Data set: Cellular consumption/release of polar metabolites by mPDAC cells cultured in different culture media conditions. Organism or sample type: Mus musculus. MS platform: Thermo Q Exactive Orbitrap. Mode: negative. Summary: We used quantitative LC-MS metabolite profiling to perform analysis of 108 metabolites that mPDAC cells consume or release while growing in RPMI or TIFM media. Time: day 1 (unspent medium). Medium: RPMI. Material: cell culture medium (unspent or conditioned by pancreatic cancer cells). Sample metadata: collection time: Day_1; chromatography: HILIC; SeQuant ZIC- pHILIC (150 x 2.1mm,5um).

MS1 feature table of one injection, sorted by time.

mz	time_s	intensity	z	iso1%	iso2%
331.002	924	2.0e4	-	-	-
134.962	924	1.9e4	-	-	-
118.010	924	1.9e4	-	-	-
74.193	924	1.8e4	-	-	-
103.702	925	2.0e4	-	-	-
348.868	925	2.0e4	-	-	-
492.561	926	2.0e4	-	-	-
274.890	926	2.0e4	-	-	-
352.860	928	3.6e4	-	-	-
446.852	929	4.3e4	-	-	-
143.917	929	3.8e4	-	-	-
638.174	929	3.0e4	-	-	-
115.921	930	2.4e4	-	-	-
553.820	930	2.3e4	-	-	-
197.912	930	1.9e4	-	-	-
523.372	930	1.9e4	-	-	-
662.404	931	2.7e4	-	-	-
172.938	931	1.7e4	-	-	-
112.938	932	6.7e4	-	-	-
159.550	932	2.8e4	-	-	-
159.607	932	1.7e4	-	-	-
428.841	934	5.0e4	-	-	-
94.985	935	6.8e4	-	-	-
420.857	935	2.0e4	-	-	-
163.989	937	2.1e4	-	-	-
236.872	938	2.2e4	-	-	-
424.054	940	3.2e4	-	-	-
334.898	940	1.7e4	-	-	-
335.053	941	2.0e4	-	-	-
241.967	941	1.7e4	-	-	-
553.869	942	2.4e4	-	-	-
221.156	942	1.7e4	-	-	-
224.918	942	1.7e4	-	-	-
143.072	943	2.2e4	-	-	-
340.862	943	2.0e4	-	-	-
94.993	944	1.9e5	-	-	-
335.063	944	1.9e4	-	-	-
159.543	946	3.6e4	-	-	-
371.871	948	2.9e4	-	-	-
115.921	948	2.1e4	-	-	-
